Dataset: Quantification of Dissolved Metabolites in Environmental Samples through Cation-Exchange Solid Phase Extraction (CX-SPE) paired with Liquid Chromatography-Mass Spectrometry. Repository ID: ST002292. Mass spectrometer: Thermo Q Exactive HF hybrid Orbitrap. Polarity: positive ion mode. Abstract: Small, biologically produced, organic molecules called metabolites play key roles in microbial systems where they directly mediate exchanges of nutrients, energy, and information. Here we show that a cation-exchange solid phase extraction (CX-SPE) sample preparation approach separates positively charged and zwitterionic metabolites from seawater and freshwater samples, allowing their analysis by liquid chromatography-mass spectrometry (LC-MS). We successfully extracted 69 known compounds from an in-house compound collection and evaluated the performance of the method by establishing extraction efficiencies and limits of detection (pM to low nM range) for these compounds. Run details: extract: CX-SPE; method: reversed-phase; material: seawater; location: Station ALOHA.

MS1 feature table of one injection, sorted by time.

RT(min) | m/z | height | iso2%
8.87 | 194.554 | 1.8e5 | -
8.87 | 253.126 | 3.4e5 | -
8.87 | 271.097 | 1.5e5 | -
8.87 | 235.169 | 1.2e5 | -
8.87 | 242.054 | 8.4e4 | -
8.87 | 207.580 | 7.8e4 | -
8.88 | 271.133 | 1.5e5 | -
8.89 | 124.041 | 1.2e5 | -
8.89 | 110.519 | 9.2e4 | -
8.91 | 283.097 | 8.4e4 | -
8.92 | 339.153 | 1.7e5 | -
8.92 | 261.058 | 1.8e5 | -
8.93 | 251.107 | 3.3e5 | -
8.93 | 215.576 | 9.3e4 | -
8.94 | 245.154 | 1.1e5 | -
8.94 | 315.189 | 1.0e5 | -
8.95 | 474.210 | 2.6e5 | -
8.95 | 239.107 | 1.9e5 | -
8.95 | 308.259 | 1.1e5 | -
8.95 | 193.102 | 8.6e4 | -
8.95 | 428.189 | 8.2e4 | -
8.96 | 387.163 | 1.3e5 | -
8.96 | 135.097 | 3.3e5 | -
8.96 | 192.096 | 2.7e5 | -
8.96 | 359.243 | 1.5e5 | -
8.96 | 250.181 | 1.0e5 | -
8.96 | 124.041 | 1.0e5 | -
8.96 | 362.124 | 9.9e4 | -
8.97 | 273.149 | 1.5e5 | -
8.97 | 313.179 | 1.1e5 | -
8.97 | 223.112 | 1.0e5 | -
8.98 | 188.563 | 4.1e5 | -
8.99 | 207.174 | 1.2e5 | -
8.99 | 319.133 | 2.2e5 | -
8.99 | 101.985 | 1.2e5 | -
8.99 | 288.098 | 8.4e4 | -
8.99 | 207.607 | 8.2e4 | -
9.00 | 102.092 | 2.3e5 | -
9.00 | 311.128 | 9.7e4 | -
9.00 | 273.163 | 8.3e4 | -
